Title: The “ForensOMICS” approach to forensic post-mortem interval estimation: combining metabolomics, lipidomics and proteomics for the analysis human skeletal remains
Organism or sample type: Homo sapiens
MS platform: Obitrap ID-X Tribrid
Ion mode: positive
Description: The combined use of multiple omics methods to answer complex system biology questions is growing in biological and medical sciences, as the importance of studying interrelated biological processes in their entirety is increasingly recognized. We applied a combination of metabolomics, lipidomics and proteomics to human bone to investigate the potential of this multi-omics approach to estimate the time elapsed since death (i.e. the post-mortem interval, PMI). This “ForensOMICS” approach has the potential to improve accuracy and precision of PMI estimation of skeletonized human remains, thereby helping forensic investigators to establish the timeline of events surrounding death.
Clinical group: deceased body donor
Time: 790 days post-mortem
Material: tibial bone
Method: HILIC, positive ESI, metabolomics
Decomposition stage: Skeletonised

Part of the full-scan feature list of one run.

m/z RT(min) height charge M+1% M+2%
690.9947 3.08 6.6e4 - - -
472.2392 3.08 6.5e4 - - -
274.1389 3.08 6.5e4 - - -
122.0960 3.08 6.4e4 - - -
494.2224 3.08 6.2e4 - - -
367.1597 3.08 6.2e4 - - -
389.1795 3.08 5.9e4 - - -
699.1041 3.08 5.7e4 - - -
346.2078 3.08 5.6e4 - - -
538.2315 3.08 5.6e4 - - -
865.5939 3.08 5.5e4 2 111 -
624.9553 3.08 5.4e4 - - -
264.0948 3.08 5.4e4 - - -
668.9814 3.08 5.3e4 - - -
354.2018 3.08 5.1e4 - - -
540.0941 3.08 5.1e4 - - -
379.1950 3.08 5.1e4 - - -
339.2020 3.09 7.3e4 - - -
399.0625 3.09 5.9e4 - - -
421.2053 3.10 2.0e5 - - -
136.1116 3.10 1.1e5 - - -
229.1176 3.10 7.2e4 - - -
399.2232 3.11 2.4e5 1 21 -
265.1152 3.11 1.4e5 - - -
140.0701 3.11 1.1e5 - - -
112.0753 3.11 1.0e5 - - -
269.1124 3.11 9.4e4 - - -
157.0967 3.11 9.1e4 - - -
408.2512 3.11 7.0e4 - - -
771.3490 3.11 6.5e4 - - -
457.2765 3.11 6.4e4 - - -
749.3667 3.11 5.9e4 - - -
230.1492 3.11 5.5e4 - - -
268.1270 3.11 5.2e4 - - -
345.2124 3.11 5.2e4 - - -
534.3106 3.12 3.0e5 1 25 -
270.1440 3.12 2.8e5 1 14 -
296.1596 3.12 2.4e5 - - -
335.1683 3.12 2.0e5 - - -
309.1525 3.12 2.0e5 - - -
578.3367 3.12 1.9e5 1 29 -
622.3623 3.12 1.7e5 1 22 -
401.2025 3.12 1.7e5 - - -
666.3887 3.12 1.3e5 - - -
192.1377 3.12 1.2e5 - - -
268.1647 3.12 9.8e4 - - -
710.4148 3.12 8.7e4 - - -
444.2810 3.12 8.2e4 - - -
288.1909 3.12 7.7e4 - - -
273.0838 3.12 7.5e4 - - -
149.0705 3.12 7.4e4 - - -
371.2399 3.12 6.7e4 - - -
478.2284 3.12 6.5e4 - - -
387.2233 3.12 5.9e4 - - -
173.0915 3.12 5.7e4 - - -
358.2440 3.12 5.6e4 - - -
120.0803 3.12 5.6e4 - - -
321.0748 3.13 1.1e5 - - -
529.2231 3.13 8.9e4 - - -
284.1596 3.13 8.3e4 - - -
350.0926 3.13 6.9e4 - - -
110.0596 3.13 5.7e4 - - -
636.4436 3.13 5.5e4 - - -
458.2602 3.13 5.4e4 - - -
201.9751 3.13 5.1e4 - - -
251.1016 3.13 5.1e4 - - -
184.1074 3.14 1.9e5 - - -
185.0914 3.14 1.5e5 - - -
202.1180 3.14 9.7e4 - - -
273.1549 3.14 7.6e4 - - -
115.0861 3.15 2.4e5 - - -
419.3150 3.15 8.9e4 - - -
269.1236 3.15 7.6e4 - - -
158.0807 3.15 7.0e4 - - -
142.0494 3.15 5.8e4 - - -
204.1336 3.16 2.9e5 - - -
299.1705 3.16 2.4e5 1 17 -
474.2898 3.16 1.0e5 - - -
383.2284 3.16 9.8e4 - - -
359.2283 3.16 9.7e4 - - -
405.2378 3.16 8.4e4 - - -
315.1652 3.16 6.9e4 - - -
287.1106 3.16 6.5e4 - - -
312.1907 3.16 5.4e4 - - -
438.2338 3.16 5.4e4 - - -
265.1285 3.16 5.3e4 - - -
464.3725 3.16 5.2e4 - - -
314.1701 3.17 2.5e5 - - -
347.1918 3.17 2.2e5 - - -
336.1521 3.17 1.6e5 - - -
240.1335 3.17 1.1e5 - - -
239.1382 3.17 9.8e4 - - -
270.1076 3.17 9.7e4 - - -
213.1703 3.17 9.2e4 - - -
452.2770 3.17 9.0e4 2 36 -
211.1434 3.17 8.6e4 - - -
393.3108 3.17 6.6e4 - - -
160.1326 3.17 6.5e4 - - -
612.7588 3.17 5.5e4 - - -
320.1596 3.17 5.2e4 - - -
113.0705 3.18 6.6e4 - - -
128.0701 3.19 2.0e5 - - -
100.0753 3.19 8.8e4 - - -
496.3031 3.19 8.0e4 - - -
360.1870 3.19 7.9e4 - - -
371.1921 3.19 6.4e4 - - -
385.2076 3.20 3.2e5 - - -
407.1891 3.20 2.0e5 - - -
288.1545 3.20 2.0e5 - - -
410.1704 3.20 1.9e5 - - -
430.2640 3.20 1.6e5 - - -
832.6331 3.20 1.6e5 - - -
731.4561 3.20 1.4e5 1 36 -
386.2031 3.20 1.4e5 - - -
386.2385 3.20 1.3e5 - - -
518.3154 3.20 1.3e5 2 31 -
858.5996 3.20 1.2e5 - - -
646.9688 3.20 1.2e5 - - -
373.2078 3.20 1.1e5 - - -
568.7333 3.20 1.0e5 - - -
452.3937 3.20 8.9e4 - - -
393.2101 3.20 8.8e4 - - -
866.0959 3.20 8.7e4 - - -
540.3286 3.20 8.6e4 - - -
380.1903 3.20 8.5e4 - - -
666.4668 3.20 8.3e4 - - -
286.1752 3.20 8.1e4 - - -
713.0075 3.20 7.7e4 - - -
568.4766 3.20 7.7e4 - - -
127.0497 3.20 7.5e4 - - -
599.8797 3.20 6.8e4 - - -
373.1388 3.20 6.6e4 - - -
178.1220 3.20 6.5e4 - - -
946.1509 3.20 6.4e4 - - -
572.9316 3.20 6.4e4 - - -
888.1084 3.20 6.1e4 - - -
125.1069 3.20 6.1e4 - - -
511.3258 3.20 5.6e4 - - -
227.1382 3.20 5.2e4 - - -
148.1115 3.20 5.2e4 - - -
242.1127 3.20 5.0e4 - - -
231.0968 3.20 4.9e4 - - -
280.1033 3.22 5.5e4 - - -
350.1316 3.23 2.1e5 - - -
363.1620 3.24 2.0e5 - - -
341.1804 3.24 1.8e5 - - -
128.1429 3.24 1.4e5 - - -
295.1755 3.24 1.1e5 - - -
328.1857 3.24 1.0e5 - - -
327.1653 3.24 7.3e4 - - -
562.3413 3.24 5.7e4 - - -
245.1851 3.24 5.7e4 - - -
420.2213 3.24 5.4e4 - - -
398.2390 3.24 5.4e4 - - -
211.1070 3.25 3.1e5 1 14 -
564.2648 3.25 1.7e5 1 24 -
140.0701 3.25 1.6e5 - - -
316.2837 3.25 6.9e4 - - -
187.1070 3.25 6.6e4 - - -
286.1864 3.25 6.0e4 - - -
260.1174 3.25 4.9e4 - - -
232.0821 3.26 1.2e5 - - -
112.0752 3.26 8.0e4 - - -
414.1740 3.26 6.4e4 - - -
350.1680 3.26 5.8e4 - - -
228.1335 3.27 3.2e5 1 11 -
196.1074 3.27 1.7e5 - - -
463.2268 3.27 1.0e5 - - -
272.1709 3.27 7.4e4 - - -
319.1354 3.28 2.1e5 - - -
252.0737 3.28 1.8e5 - - -
179.1301 3.28 6.9e4 - - -
280.1270 3.28 5.3e4 - - -
361.2079 3.28 5.2e4 - - -
259.1756 3.29 2.8e5 - - -
314.1800 3.29 1.7e5 - - -
475.2177 3.29 8.9e4 - - -
247.1280 3.29 7.2e4 - - -
297.1535 3.30 2.0e5 - - -
436.1794 3.30 1.9e5 - - -
308.1572 3.30 1.2e5 - - -
414.1977 3.30 1.2e5 - - -
243.1807 3.30 1.1e5 - - -
342.2116 3.30 7.4e4 - - -
520.2364 3.30 7.3e4 - - -
131.0810 3.30 6.9e4 - - -
269.1100 3.30 6.5e4 - - -
374.2029 3.30 6.4e4 - - -
613.3537 3.30 6.0e4 - - -
498.2549 3.30 5.4e4 - - -
495.2915 3.30 5.2e4 - - -
323.1703 3.30 5.0e4 - - -
388.1823 3.31 8.0e4 - - -
295.1390 3.31 7.4e4 - - -
321.1523 3.33 2.7e5 - - -
299.1704 3.33 2.0e5 - - -
857.5961 3.33 1.9e5 - - -
357.2237 3.33 1.6e5 - - -
224.0999 3.33 1.6e5 - - -
306.1437 3.33 1.6e5 - - -
162.0544 3.33 1.4e5 - - -
282.1438 3.33 1.3e5 - - -
146.1170 3.33 1.3e5 - - -
329.1090 3.33 1.3e5 - - -
283.1432 3.33 1.2e5 - - -
583.4081 3.33 1.1e5 - - -
524.7069 3.33 1.0e5 - - -
568.3986 3.33 9.7e4 - - -
607.7619 3.33 9.7e4 - - -
993.7457 3.33 9.5e4 1 37 -
240.2313 3.33 9.2e4 - - -
616.9574 3.33 9.2e4 - - -
773.6155 3.33 8.9e4 - - -
328.1258 3.33 8.4e4 - - -
775.9835 3.33 8.3e4 - - -
248.0997 3.33 8.1e4 - - -
598.0840 3.33 8.0e4 - - -
198.1230 3.33 7.2e4 - - -
312.1158 3.33 7.0e4 - - -
185.1642 3.33 6.8e4 - - -
655.4128 3.33 6.5e4 - - -
197.1278 3.33 6.1e4 - - -
226.1179 3.33 6.1e4 - - -
628.3810 3.33 6.0e4 - - -
241.1287 3.33 5.9e4 - - -
668.9817 3.33 5.9e4 - - -
286.1753 3.33 5.8e4 - - -
351.1634 3.33 5.8e4 - - -
745.5849 3.33 5.7e4 - - -
555.3120 3.33 5.6e4 - - -
405.1793 3.33 5.3e4 - - -
295.2258 3.33 5.3e4 - - -
289.1173 3.33 5.3e4 - - -
202.1179 3.33 4.9e4 - - -
253.1274 3.34 2.9e5 - - -
148.1116 3.34 9.8e4 - - -
261.1257 3.34 8.2e4 - - -
552.4816 3.34 7.9e4 - - -
612.5025 3.34 7.6e4 - - -
225.1227 3.34 6.7e4 - - -
779.0464 3.34 5.0e4 - - -
345.2307 3.34 4.9e4 - - -
792.5607 3.36 2.9e5 - - -
298.0888 3.36 2.9e5 - - -
616.4564 3.36 2.8e5 - - -
142.1221 3.36 2.5e5 - - -
594.4434 3.36 2.4e5 - - -
580.4275 3.36 2.4e5 - - -
298.1851 3.36 2.3e5 - - -
624.4537 3.36 2.1e5 - - -
712.5059 3.36 2.0e5 - - -
858.0980 3.36 1.9e5 - - -
772.6120 3.36 1.8e5 - - -
727.0230 3.36 1.6e5 - - -
156.1126 3.36 1.6e5 - - -
836.5865 3.36 1.6e5 - - -
756.5319 3.36 1.6e5 - - -
800.0563 3.36 1.6e5 2 58 -
920.6846 3.36 1.6e5 1 52 -
684.5600 3.36 1.5e5 - - -
822.0694 3.36 1.4e5 - - -
879.6089 3.36 1.3e5 2 87 -
817.6412 3.36 1.2e5 - - -
593.0866 3.36 1.1e5 - - -
861.6676 3.36 1.0e5 - - -
524.4506 3.36 9.3e4 - - -
622.4393 3.36 9.2e4 - - -
636.7783 3.36 9.0e4 - - -
923.6360 3.36 8.8e4 2 80 -
190.0968 3.36 8.7e4 - - -
514.3886 3.36 8.1e4 - - -
666.1289 3.36 7.5e4 - - -
321.1644 3.36 7.2e4 - - -
540.4457 3.36 7.0e4 - - -
442.2651 3.36 6.8e4 - - -
833.6368 3.36 6.6e4 - - -
735.0210 3.36 6.3e4 - - -
789.6105 3.36 6.2e4 - - -
542.3290 3.36 6.1e4 - - -
804.4867 3.36 6.0e4 - - -
430.2635 3.36 5.9e4 - - -
158.1534 3.36 5.8e4 - - -
651.4543 3.36 5.7e4 - - -
263.1106 3.36 5.3e4 - - -
339.1643 3.36 5.3e4 - - -
627.4342 3.36 5.0e4 - - -
455.2604 3.37 1.7e5 - - -
185.0914 3.37 1.1e5 - - -
252.0948 3.37 7.2e4 - - -
335.1689 3.37 6.3e4 - - -
128.0702 3.37 6.3e4 - - -
672.4081 3.37 5.4e4 - - -
397.2076 3.40 2.1e5 1 21 -
419.1895 3.40 1.3e5 - - -
406.2055 3.40 1.3e5 - - -
225.0839 3.40 9.1e4 - - -
190.1068 3.40 5.4e4 - - -
410.2391 3.40 5.2e4 - - -
250.9992 3.40 5.2e4 - - -
183.0911 3.40 1.2e5 - - -
228.1335 3.41 3.0e5 - - -
250.1154 3.41 2.5e5 - - -
115.0861 3.41 2.1e5 - - -
102.1273 3.41 1.6e5 - - -
137.1068 3.41 1.3e5 - - -
268.0896 3.41 1.2e5 - - -
384.2237 3.41 1.1e5 - - -
209.1013 3.41 1.0e5 - - -
254.1590 3.41 9.9e4 - - -
458.2601 3.41 8.6e4 - - -
360.2161 3.41 8.1e4 - - -
426.2343 3.41 8.0e4 - - -
469.8615 3.41 7.2e4 - - -
550.9188 3.41 6.7e4 - - -
432.2213 3.41 6.5e4 - - -
246.1076 3.41 6.4e4 - - -
902.6259 3.41 6.3e4 - - -
386.2028 3.41 6.1e4 - - -
708.5096 3.41 5.5e4 - - -
443.2606 3.41 5.4e4 - - -
151.1225 3.45 5.8e4 - - -
144.1014 3.46 2.6e5 - - -
231.1695 3.46 1.5e5 - - -
294.1415 3.47 3.2e5 - - -
213.1227 3.47 3.2e5 - - -
835.5837 3.47 2.5e5 - - -
184.1074 3.47 1.8e5 - - -
139.0860 3.47 1.7e5 - - -
167.0809 3.47 1.5e5 - - -
131.0810 3.47 1.4e5 - - -
350.1315 3.47 1.4e5 - - -
255.1330 3.47 1.4e5 - - -
520.2364 3.47 1.3e5 - - -
568.7328 3.47 1.3e5 - - -
265.1173 3.47 1.3e5 - - -
558.4153 3.47 1.3e5 - - -
114.0545 3.47 1.2e5 - - -
266.1113 3.47 1.2e5 - - -
156.1126 3.47 1.1e5 - - -
171.0758 3.47 1.1e5 - - -
238.1178 3.47 1.1e5 - - -
498.2548 3.47 1.1e5 - - -
287.1592 3.47 1.1e5 - - -
173.4586 3.47 1.0e5 - - -
373.2078 3.47 1.0e5 - - -
612.7587 3.47 9.5e4 - - -
412.2183 3.47 8.9e4 - - -
170.0918 3.47 8.7e4 - - -
539.7163 3.47 8.6e4 - - -
287.0992 3.47 7.4e4 - - -
722.5073 3.47 7.2e4 - - -
554.8311 3.47 7.2e4 - - -
464.2983 3.47 7.0e4 - - -
469.2756 3.47 7.0e4 - - -
174.0543 3.47 6.9e4 - - -
583.7426 3.47 6.8e4 - - -
481.2391 3.47 6.3e4 - - -
235.1045 3.47 6.2e4 - - -
641.5372 3.47 5.6e4 - - -
946.1502 3.47 5.4e4 - - -
965.7147 3.47 5.4e4 - - -
340.1860 3.47 5.4e4 - - -
653.4117 3.47 5.3e4 - - -
309.1412 3.47 5.2e4 - - -
663.4518 3.47 5.1e4 - - -
666.4203 3.47 5.0e4 - - -
251.0800 3.48 1.8e5 - - -
246.9765 3.48 6.0e4 - - -
349.1827 3.48 5.4e4 - - -
229.0982 3.49 2.2e5 - - -
555.3121 3.49 7.4e4 - - -
230.1742 3.49 7.3e4 - - -
453.3426 3.49 6.5e4 - - -
270.1075 3.49 5.1e4 - - -
169.0577 3.49 4.9e4 - - -
321.1522 3.50 3.1e5 1 10 -
526.3292 3.50 2.8e5 1 41 -
770.5477 3.50 2.8e5 - - -
227.1018 3.50 2.2e5 - - -
646.4667 3.50 1.7e5 - - -
153.0628 3.50 1.7e5 - - -
528.3123 3.50 1.6e5 1 31 -
254.1489 3.50 1.4e5 - - -
491.8746 3.50 1.3e5 - - -
622.4390 3.50 1.2e5 - - -
357.2236 3.50 1.2e5 - - -
655.8786 3.50 1.2e5 - - -
621.7679 3.50 1.2e5 - - -
314.1700 3.50 1.1e5 - - -
555.3515 3.50 1.1e5 - - -
636.4436 3.50 1.0e5 - - -
423.2741 3.50 1.0e5 - - -
612.4244 3.50 1.0e5 - - -
880.6107 3.50 9.7e4 - - -
445.2871 3.50 9.5e4 - - -
393.1759 3.50 8.8e4 - - -
199.1070 3.50 8.4e4 - - -
651.1190 3.50 8.3e4 - - -
360.1870 3.50 8.3e4 - - -
129.1017 3.50 8.1e4 - - -
